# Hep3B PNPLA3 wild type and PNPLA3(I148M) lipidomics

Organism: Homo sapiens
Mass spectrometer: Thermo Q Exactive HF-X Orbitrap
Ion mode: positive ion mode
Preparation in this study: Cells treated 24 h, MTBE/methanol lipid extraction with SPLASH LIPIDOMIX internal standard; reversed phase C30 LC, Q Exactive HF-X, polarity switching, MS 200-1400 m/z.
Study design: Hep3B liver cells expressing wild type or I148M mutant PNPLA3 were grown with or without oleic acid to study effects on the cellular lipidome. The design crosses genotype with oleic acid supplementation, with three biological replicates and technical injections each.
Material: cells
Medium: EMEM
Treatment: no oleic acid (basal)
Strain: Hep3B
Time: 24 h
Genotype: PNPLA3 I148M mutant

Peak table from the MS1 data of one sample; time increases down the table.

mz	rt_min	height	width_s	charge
692.5222	12.69	3.7e6	8	1
1152.3655	12.69	2.7e6	13	-
910.6452	12.69	2.0e6	5	-
761.4596	12.69	1.9e6	9	-
779.5581	12.69	1.8e6	11	-
794.1030	12.69	1.4e6	16	-
760.7584	12.71	2.8e6	11	-
804.6203	12.71	1.4e6	10	-
1600.1509	12.71	1.3e6	6	-
786.7817	12.71	9.5e5	9	-
844.5364	12.72	1.7e6	11	-
1568.1581	12.73	2.2e6	12	1
1581.1653	12.73	1.8e6	3	-
1544.1554	12.75	2.4e6	22	1
785.0838	12.75	1.5e6	7	-
799.5436	12.75	1.2e6	16	-
1452.0979	12.76	1.2e6	7	1
750.5440	12.78	3.8e6	7	1
882.6061	12.79	3.8e6	7	1
606.5535	12.79	2.1e6	8	-
1550.1896	12.79	1.7e6	15	-
865.5791	12.79	1.6e6	4	-
781.1839	12.79	1.3e6	17	-
761.1963	12.79	1.1e6	3	-
814.5595	12.81	4.9e6	11	1
1436.0690	12.81	4.5e6	5	1
740.5194	12.81	3.5e6	10	1
786.9977	12.81	1.0e6	4	-
760.9639	12.82	1.7e6	9	-
1001.9045	12.84	2.2e6	13	-
757.5567	12.84	2.2e6	11	-
1527.1177	12.84	1.3e6	11	-
754.4962	12.85	5.1e6	11	-
793.0846	12.85	2.8e6	9	-
1533.1593	12.85	2.6e6	11	-
809.5864	12.87	5.7e6	17	-
780.5537	12.87	2.0e6	9	1
1596.1947	12.88	3.6e6	13	1
780.1937	12.88	2.9e6	15	-
920.6217	12.88	2.2e6	5	-
738.6523	12.88	1.6e6	8	-
643.5655	12.88	1.6e6	7	-
766.5355	12.90	6.8e6	8	1
963.9049	12.90	6.0e6	6	1
1571.1825	12.90	5.3e6	11	-
1553.1330	12.90	1.3e6	7	-
703.5733	12.90	1.0e6	9	-
866.5887	12.91	5.7e6	9	1
1620.1905	12.91	1.3e6	10	1
836.6628	12.91	1.1e6	10	-
832.5815	12.93	5.3e6	9	1
1557.1568	12.93	1.7e6	17	-
1570.1786	12.94	5.3e6	11	-
754.4915	12.94	3.1e6	7	-
817.3870	12.94	2.0e6	12	1
537.5351	12.94	1.6e6	35	-
804.8887	12.94	1.0e6	7	-
202.6464	12.94	8.5e5	12	-
864.5742	12.95	1.7e6	7	-
1605.1661	12.95	1.7e6	13	-
1551.1238	12.95	1.1e6	20	-
202.6511	12.95	9.0e5	10	-
1486.0832	12.97	2.8e6	11	1
1000.8995	12.97	2.2e6	9	-
738.5437	12.97	1.2e6	7	-
1535.0983	12.97	1.1e6	6	-
794.5241	12.97	9.4e5	4	-
864.6374	12.97	7.8e5	7	-
540.4472	12.97	7.7e5	4	-
986.8855	12.98	2.0e6	17	-
803.8992	12.98	1.8e6	12	-
330.2785	12.98	8.3e5	5	-
579.5342	13.00	2.1e6	7	-
1005.8561	13.00	2.1e6	8	1
1503.1186	13.00	1.4e6	11	-
1604.1633	13.00	1.4e6	13	-
667.6134	13.00	8.6e5	11	-
1931.8782	13.01	2.4e6	7	2
631.5650	13.01	2.3e6	11	1
1547.5983	13.01	2.0e6	4	1
1916.8959	13.01	1.8e6	5	-
1919.8750	13.01	1.6e6	7	2
341.3046	13.01	1.2e6	8	-
1606.1691	13.01	7.9e5	5	-
1561.1111	13.03	2.4e6	10	-
1931.3770	13.03	2.3e6	5	1
806.5051	13.03	1.8e6	13	-
852.5073	13.03	1.1e6	5	-
774.5609	13.03	1.0e6	7	-
762.3683	13.04	4.8e6	10	-
774.8118	13.04	4.7e6	9	-
763.3577	13.04	2.4e6	11	-
775.8304	13.04	2.2e6	10	-
768.1645	13.04	2.0e6	7	2
1548.0991	13.04	1.5e6	5	-
628.5076	13.04	9.6e5	9	-
1916.3923	13.06	9.6e5	5	1
1942.3851	13.06	8.5e5	10	2
1502.1147	13.07	1.4e6	12	-
1516.1268	13.07	1.1e6	13	1
768.4231	13.08	1.6e6	10	-
540.5344	13.08	1.6e6	6	1
552.5347	13.08	1.1e6	6	-
1542.1427	13.08	9.4e5	11	-
777.5635	13.08	9.4e5	9	-
821.5882	13.08	9.3e5	15	-
534.5238	13.08	8.7e5	10	-
1562.1156	13.10	5.3e6	12	1
578.5220	13.10	9.2e5	7	-
653.5493	13.11	2.7e6	7	1
760.6664	13.11	2.6e6	14	-
737.5789	13.11	1.2e6	14	-
1606.1711	13.11	1.2e6	4	-
716.5526	13.11	7.7e5	21	-
734.5291	13.11	6.6e5	11	-
733.6209	13.13	5.8e6	13	1
832.5820	13.13	5.5e6	12	-
1584.1154	13.13	1.4e6	6	1
888.6472	13.13	1.2e6	25	-
1283.8180	13.13	1.1e6	5	-
740.5202	13.13	8.6e5	7	-
804.6215	13.13	8.5e5	42	-
848.5563	13.13	8.1e5	4	-
815.5619	13.13	6.9e5	11	-
339.2892	13.14	1.4e6	8	-
313.2734	13.14	1.3e6	17	-
385.2733	13.14	5.9e5	5	-
828.5734	13.16	1.9e6	8	1
689.5119	13.16	1.2e6	6	1
663.4954	13.16	9.9e5	7	-
1475.1056	13.16	8.5e5	3	-
516.5135	13.16	5.8e5	5	-
754.5314	13.16	5.2e5	5	-
778.5648	13.16	5.0e5	5	-
812.5419	13.17	2.7e6	21	1
799.5441	13.17	1.2e6	10	-
641.5131	13.17	1.2e6	6	-
703.5741	13.17	1.1e6	29	-
705.4844	13.17	8.9e5	5	-
805.6236	13.17	7.3e5	5	-
816.5749	13.19	3.6e6	32	-
786.5149	13.19	3.0e6	19	1
786.5323	13.19	2.9e6	15	1
1573.1994	13.19	2.7e6	15	1
754.6158	13.19	1.5e6	43	-
550.6285	13.19	1.4e6	14	1
1598.2048	13.19	1.1e6	10	1
826.5586	13.19	9.4e5	19	-
1450.0921	13.19	6.5e5	6	-
850.5618	13.19	6.5e5	8	-
452.3942	13.19	6.3e5	31	-
815.6254	13.20	2.7e6	15	-
1547.1840	13.20	2.4e6	16	1
1576.1370	13.20	1.1e6	12	1
1544.1486	13.22	5.7e5	9	-
786.4656	13.23	8.3e5	13	-
785.0854	13.23	5.2e5	18	-
786.6860	13.24	3.4e6	20	1
786.6666	13.24	3.3e6	8	1
786.7104	13.24	1.4e6	18	-
1534.0995	13.24	1.4e6	10	1
752.5592	13.24	1.2e6	10	1
1335.8510	13.24	8.9e5	8	1
813.6651	13.24	6.6e5	13	-
732.5887	13.24	6.5e5	21	-
782.5051	13.24	6.0e5	8	-
1568.1599	13.24	5.5e5	14	-
766.5355	13.26	6.6e6	9	1
1488.1005	13.26	4.1e6	6	1
809.6497	13.26	3.0e6	13	1
790.6095	13.26	1.8e6	18	-
825.5593	13.26	1.5e6	21	-
1552.1286	13.26	1.0e6	9	1
788.5203	13.26	9.5e5	8	-
1511.0862	13.26	9.0e5	4	-
882.6058	13.26	8.6e5	6	-
769.5976	13.26	7.2e5	6	-
1504.1305	13.28	2.4e6	10	1
282.2790	13.28	1.2e6	10	-
1518.1440	13.28	8.5e5	4	1
795.6078	13.28	7.8e5	10	-
798.0919	13.28	6.9e5	10	-
412.7771	13.28	5.5e5	12	-
1530.1462	13.29	4.9e6	10	1
1526.1162	13.29	9.8e5	10	1
760.5031	13.30	1.4e6	6	-
805.5782	13.30	1.0e6	16	-
781.1803	13.30	8.6e5	18	-
794.1060	13.30	8.4e5	19	-
738.6501	13.30	6.4e5	6	-
704.5778	13.30	6.3e5	23	-
780.1899	13.32	1.6e6	18	-
793.0923	13.32	1.6e6	19	-
1148.7658	13.32	1.0e6	7	1
713.6553	13.32	6.7e5	68	-
796.0761	13.32	6.6e5	11	-
786.7598	13.32	5.6e5	9	-
824.5562	13.33	3.3e6	20	-
840.5748	13.33	2.7e6	10	1
842.5881	13.33	1.1e6	11	1
876.5697	13.33	9.1e5	19	1
830.6379	13.35	1.8e6	18	1
341.3050	13.35	7.4e5	13	-
723.5101	13.35	6.6e5	29	1
631.5654	13.36	5.2e6	6	1
891.5951	13.36	1.9e6	5	1
908.6216	13.38	5.0e6	6	1
818.6059	13.38	2.8e6	15	-
798.5411	13.38	2.0e6	28	-
913.5779	13.38	6.3e5	9	-
944.5571	13.39	6.3e5	12	-
798.5991	13.41	5.1e6	20	1
767.6029	13.41	5.0e5	12	-
819.6080	13.42	1.8e6	14	-
771.6368	13.42	8.4e5	14	-
1323.0421	13.44	9.5e5	7	1
838.5582	13.44	6.6e5	25	-
829.6784	13.44	5.4e5	13	-
826.6228	13.44	5.0e5	7	-
1349.0578	13.45	1.3e6	8	1
680.4797	13.45	1.2e6	86	-
1106.7557	13.45	9.5e5	8	1
806.5682	13.47	3.2e6	8	1
558.5091	13.47	2.4e6	6	1
817.5784	13.47	1.7e6	35	-
214.4848	13.47	7.3e5	10	-
1326.8617	13.47	7.2e5	8	1
1331.8181	13.47	6.0e5	5	1
745.6213	13.48	6.2e6	15	1
1103.9398	13.48	3.6e6	5	1
579.4382	13.48	2.3e6	6	1
285.2421	13.48	1.5e6	8	-
523.4718	13.48	1.3e6	6	1
686.5741	13.48	1.2e6	8	-
1309.8354	13.48	1.1e6	7	1
691.5272	13.48	8.0e5	6	-
1337.0582	13.48	5.6e5	8	1
779.5736	13.50	9.4e5	17	-
1129.9558	13.51	2.4e6	6	1
848.6169	13.51	1.6e6	12	1
672.5253	13.51	8.6e5	369	-
706.5380	13.53	2.2e6	42	1
1375.0731	13.53	7.2e5	23	-
1080.7402	13.54	4.3e6	6	1
606.4571	13.54	9.8e5	10	-
214.4892	13.54	9.8e5	24	-
1102.7227	13.54	7.9e5	7	1
591.4866	13.54	7.2e5	15	-
740.5562	13.54	7.0e5	19	-
876.6458	13.54	6.0e5	19	-
1097.7677	13.56	6.8e5	9	-
538.5386	13.56	5.6e5	15	-
584.5246	13.57	4.9e6	9	1
655.4694	13.59	4.5e6	7	1
313.2734	13.59	4.0e6	8	1
605.4539	13.59	2.6e6	11	-
1155.9711	13.59	2.6e6	8	1
617.5139	13.59	1.8e6	6	1
1205.9863	13.59	1.7e6	6	1
628.4992	13.59	1.1e6	75	-
1364.0775	13.59	7.9e5	16	-
846.5990	13.59	5.9e5	14	-
340.2927	13.59	5.3e5	15	-
1560.1926	13.59	5.0e5	11	-
361.2735	13.60	9.8e5	7	-
862.6310	13.62	4.8e6	16	1
797.6523	13.62	2.9e6	15	-
311.2578	13.62	2.5e6	11	1
549.4877	13.62	1.8e6	10	1
780.5506	13.62	1.6e6	32	1
934.6375	13.62	1.3e6	6	1
1402.0917	13.62	6.0e5	15	-
1376.0772	13.62	5.9e5	19	-
1534.1749	13.62	5.8e5	11	1
681.4845	13.63	3.4e6	12	1
339.2891	13.63	2.7e6	10	-
1181.9852	13.63	1.9e6	11	1
1232.0018	13.63	1.3e6	7	1
851.6342	13.63	1.2e6	32	-
617.5504	13.63	8.9e5	10	-
653.5499	13.63	7.4e5	7	-
1413.0883	13.63	7.0e5	6	1
576.5071	13.63	5.6e5	8	-
774.4937	13.63	5.5e5	13	-
546.5215	13.63	5.5e5	6	-
610.5405	13.65	4.2e6	8	1
524.5398	13.65	3.4e6	7	1
631.4700	13.65	2.3e6	7	-
614.4834	13.65	1.9e6	83	-
643.5289	13.65	1.6e6	10	1
1363.0732	13.65	1.2e6	12	-
575.5031	13.65	9.2e5	9	-
1258.0158	13.65	8.1e5	6	1
813.5664	13.65	6.0e5	13	-
702.5425	13.66	5.7e6	9	1
629.5500	13.66	5.6e6	7	1
792.5508	13.66	4.6e6	9	1
754.5343	13.66	2.5e6	10	-
768.3370	13.66	1.4e6	13	-
798.6551	13.66	1.3e6	16	1
858.5979	13.66	1.2e6	14	1
780.9391	13.66	1.2e6	10	-
1582.1770	13.66	9.1e5	11	1
805.8874	13.66	7.8e5	13	-
1439.1042	13.66	7.7e5	6	-
1401.0891	13.66	7.2e5	16	-
819.4286	13.66	6.7e5	14	-
764.3565	13.66	6.7e5	5	-
776.8570	13.66	6.0e5	7	-
1564.1315	13.66	5.9e5	4	1
769.3289	13.66	5.7e5	11	-
1477.1215	13.66	5.7e5	8	-
1528.1282	13.66	5.4e5	5	1
1132.7708	13.68	2.2e6	7	1
861.6172	13.68	1.8e6	19	-
1544.1624	13.68	1.7e6	8	1
1540.1320	13.68	1.2e6	7	1
1389.0889	13.68	9.2e5	10	1
766.5717	13.68	8.5e5	16	-
1570.1762	13.68	8.2e5	11	1
760.6664	13.68	7.4e5	7	-
1149.7972	13.68	5.8e5	6	-
591.5343	13.69	3.1e6	8	1
850.5720	13.69	1.3e6	14	1
214.4860	13.69	1.1e6	13	-
1502.1167	13.69	8.9e5	7	1
632.4729	13.69	7.7e5	9	-
1532.1587	13.69	5.3e5	9	-
728.5587	13.71	4.0e6	11	1
850.6315	13.71	2.4e6	30	-
691.5266	13.71	1.7e6	8	1
600.4676	13.71	1.3e6	75	-
755.5390	13.71	1.1e6	11	-
812.5272	13.71	6.7e5	16	-
1586.2090	13.71	5.2e5	16	-
839.5664	13.71	5.1e5	7	-
686.5731	13.72	2.5e6	8	1
669.5452	13.72	8.1e5	7	-
864.5710	13.72	6.6e5	17	-
860.6136	13.74	3.4e6	19	-
818.6396	13.74	8.2e5	22	1
856.6532	13.74	7.5e5	15	-
841.6405	13.75	1.3e6	22	-
708.5043	13.75	5.6e5	6	-
830.5912	13.78	7.9e5	12	-
712.5877	13.80	1.0e6	5	1
717.5438	13.80	5.4e5	5	-
774.5493	13.81	7.8e5	5	-
812.6855	13.81	5.9e5	7	-
774.5348	13.82	1.7e6	18	1
771.6379	13.84	8.1e5	20	1
794.6055	13.86	6.0e6	17	1
820.6214	13.86	2.9e6	26	-
805.5789	13.86	8.5e5	27	-
550.5559	13.87	2.0e6	6	1
641.5493	13.87	6.7e5	6	1
1128.7372	13.87	5.0e5	7	1
824.6151	13.89	5.5e6	18	-
1106.7556	13.90	2.8e6	7	1
842.5906	13.90	2.4e6	12	1
610.5856	13.90	2.0e6	6	1
604.5060	13.90	1.0e6	6	1
1123.7810	13.90	6.2e5	6	1
787.4889	13.90	5.5e5	16	-
1154.0753	13.90	5.3e5	5	-
1181.0388	13.92	2.0e6	5	1
264.2686	13.92	5.3e5	5	-
631.4695	13.93	3.9e6	7	1
825.6189	13.93	2.8e6	17	-
868.6061	13.93	2.4e6	11	1
778.5748	13.93	2.3e6	12	1
313.2734	13.93	2.0e6	7	1
1207.9976	13.93	1.6e6	6	1
821.6252	13.93	1.6e6	26	-
804.5762	13.93	1.5e6	30	-
575.5030	13.93	1.5e6	7	1
664.4574	13.93	1.3e6	59	-
1207.0549	13.93	8.2e5	6	1
530.5293	13.93	7.4e5	5	-
337.2734	13.95	2.2e6	7	1
1234.0189	13.95	1.6e6	7	1
722.5956	13.95	6.8e5	22	-
619.5296	13.95	5.5e5	8	1
636.5558	13.96	6.0e6	7	1
339.2891	13.96	1.1e6	7	1
601.5189	13.96	8.6e5	7	1
384.3257	13.96	5.7e5	42	-
419.3152	13.96	5.2e5	30	-
739.5721	13.96	5.0e5	14	-
657.4853	13.98	3.4e6	7	1
1260.0344	13.98	5.3e5	6	1
234.0971	13.98	5.3e5	25	-
352.2456	13.99	7.1e5	25	-
720.5894	14.01	5.6e6	28	1
723.6016	14.01	3.5e6	35	1
704.6307	14.01	8.6e5	38	-
708.6089	14.01	8.5e5	34	1
658.5954	14.01	6.9e5	61	-
700.6066	14.01	6.1e5	65	-
745.6556	14.03	4.0e6	28	1
